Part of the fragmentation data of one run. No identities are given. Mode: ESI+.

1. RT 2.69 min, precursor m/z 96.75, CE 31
mz,intensity
55.09,28
67.84,22
69.11,50
79.10,100

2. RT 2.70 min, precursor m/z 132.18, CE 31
mz,intensity
86.12,100

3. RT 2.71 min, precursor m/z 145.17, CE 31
mz,intensity
85.13,100
86.08,5
103.11,3
127.10,30

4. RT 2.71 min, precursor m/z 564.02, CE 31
mz,intensity
237.20,35
312.37,66
417.14,25
425.49,58
462.36,86
467.97,49
473.76,29
482.65,23
502.49,27
505.02,100
510.62,85
511.23,68
534.65,28
539.13,81
543.88,77
544.72,31
552.15,59
554.91,45

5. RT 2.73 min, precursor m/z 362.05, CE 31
mz,intensity
344.12,100

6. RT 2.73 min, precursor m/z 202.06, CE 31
mz,intensity
154.23,6
155.21,31
156.08,100
157.18,5
184.14,4
185.00,9

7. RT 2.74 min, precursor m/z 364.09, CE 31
mz,intensity
345.12,47
346.11,100

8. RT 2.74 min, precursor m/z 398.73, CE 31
mz,intensity
181.95,31
246.11,96
263.32,36
267.46,31
313.21,63
320.20,60
334.25,70
339.34,34
341.32,83
352.14,76
353.24,37
354.32,84
360.45,34
365.63,39
372.11,65
374.34,31
380.12,56
381.17,100

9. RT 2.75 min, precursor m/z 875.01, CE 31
mz,intensity
563.12,12
664.15,46
674.32,17
691.30,20
720.77,13
755.49,14
793.40,50
794.36,13
817.71,16
823.33,100
829.11,16
830.47,29
831.44,14
836.48,38
837.12,21
853.20,27
862.58,19
863.30,61

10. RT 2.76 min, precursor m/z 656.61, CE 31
mz,intensity
245.17,4
416.23,5
546.18,3
563.16,6
569.58,8
590.91,5
595.49,35
623.32,6
627.54,4
630.17,4
636.67,5
643.24,10
644.44,46
645.05,100
647.61,12

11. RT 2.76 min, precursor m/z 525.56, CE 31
mz,intensity
156.06,3
180.98,4
199.19,4
217.23,11
245.05,23
341.06,4
427.43,7
459.48,3
472.92,7
476.26,11
483.88,100
500.92,4
502.37,3
504.08,4
510.80,4
511.52,66
514.84,35
515.71,24

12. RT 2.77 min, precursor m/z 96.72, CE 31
mz,intensity
55.07,9
67.13,4
68.11,7
69.05,100
79.18,83
80.06,8

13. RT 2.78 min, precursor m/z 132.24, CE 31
mz,intensity
86.16,100

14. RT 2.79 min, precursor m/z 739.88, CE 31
mz,intensity
235.12,18
263.09,20
569.08,12
578.24,8
644.65,99
645.44,32
663.84,12
664.67,9
669.93,41
674.26,100
675.03,13
681.63,44
687.28,19
688.13,12
692.29,8
701.06,9
720.63,8
726.37,14

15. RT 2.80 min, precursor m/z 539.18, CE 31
mz,intensity
377.18,100

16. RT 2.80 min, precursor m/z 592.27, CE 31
mz,intensity
235.23,31
263.16,24
426.01,13
434.68,6
440.22,6
448.59,14
449.28,8
483.89,100
503.91,11
511.59,27
512.75,12
515.85,9
552.55,6
566.92,18
569.14,6
569.85,6
578.36,11
581.98,10

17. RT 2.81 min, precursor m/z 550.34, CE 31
mz,intensity
215.13,11
243.05,24
317.31,4
446.40,3
457.63,4
463.58,19
500.17,4
506.47,5
510.34,6
528.55,6
529.42,10
532.19,15
533.08,6
536.89,11
538.32,100
539.22,4

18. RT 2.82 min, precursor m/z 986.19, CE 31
mz,intensity
664.16,19
836.19,11
852.89,9
853.75,13
875.37,16
888.70,15
898.57,51
899.34,12
927.93,11
928.74,20
934.37,100
937.16,10
940.17,20
966.13,55
966.77,85
967.86,16
973.75,25
974.59,24

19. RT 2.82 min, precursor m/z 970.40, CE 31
mz,intensity
896.55,27
917.60,22
925.98,57
927.31,24
929.72,84
930.39,24
931.47,18
936.94,29
938.03,38
940.26,72
941.02,40
943.76,98
944.50,100
947.40,39
955.85,29
957.36,23
957.96,31
959.36,42

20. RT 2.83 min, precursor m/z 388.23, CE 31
mz,intensity
371.19,100

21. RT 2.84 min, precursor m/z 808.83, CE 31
mz,intensity
767.43,14
769.94,14
772.79,13
774.76,22
775.69,20
781.10,23
782.47,11
783.87,40
786.71,100
788.86,14
789.64,29
790.58,14
792.18,16
794.96,21
795.82,14
796.97,23
798.27,27
799.45,19

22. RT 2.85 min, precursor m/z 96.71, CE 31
mz,intensity
55.08,19
69.13,100
79.15,70
96.33,4

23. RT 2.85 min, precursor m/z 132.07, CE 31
mz,intensity
86.10,100

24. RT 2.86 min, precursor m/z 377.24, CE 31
mz,intensity
243.11,100
244.14,12
359.14,14

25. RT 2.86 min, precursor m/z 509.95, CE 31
mz,intensity
177.07,29
205.00,27
206.07,4
333.12,15
449.26,8
450.25,6
454.49,100
458.75,89
493.28,5
495.43,3
501.07,8

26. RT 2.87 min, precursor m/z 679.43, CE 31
mz,intensity
205.11,5
333.16,7
550.11,13
562.52,6
568.66,30
599.19,10
599.99,14
605.46,100
606.21,29
607.16,5
611.38,18
633.54,9
634.29,5
660.37,6
661.58,3
662.41,4
667.53,17
668.21,4

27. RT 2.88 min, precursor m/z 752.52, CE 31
mz,intensity
661.52,36
677.59,35
685.60,43
694.62,38
695.69,54
698.68,29
702.30,29
708.11,29
711.99,59
724.49,27
728.80,32
731.27,51
733.02,96
734.58,40
735.54,46
739.43,100
741.90,75
743.11,26

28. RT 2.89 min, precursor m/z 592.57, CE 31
mz,intensity
217.16,7
245.10,14
416.13,7
483.87,6
526.90,7
528.01,3
531.45,23
546.27,4
553.31,8
554.18,3
559.31,100
560.28,7
563.36,9
575.00,3
577.27,7
578.59,6
579.25,27
583.47,33

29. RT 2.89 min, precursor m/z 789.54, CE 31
mz,intensity
536.14,22
546.15,17
563.14,23
673.40,21
674.35,22
691.31,18
702.23,24
708.20,69
725.57,17
738.95,15
743.72,31
744.67,22
745.47,32
751.07,33
754.59,16
772.05,21
777.32,64
778.11,100

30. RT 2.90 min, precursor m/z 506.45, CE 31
mz,intensity
177.10,29
178.19,4
204.99,29
206.17,3
333.21,18
334.25,4
350.24,4
449.21,7
450.93,100
455.32,73
456.29,3
488.36,5
491.85,4
492.48,3
494.87,6
495.59,3
497.44,11
498.21,4

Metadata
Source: Rattus norvegicus
MS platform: Thermo Q Exactive Orbitrap
Run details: material: brain tissue; method: positive mode, reversed phase C18-PFP; chromatography: Reversed phase; ACE Excel 2 C18-PFP (100 x 2.1mm, 2um)
Project: Cocaine administration and withdrawal
Repository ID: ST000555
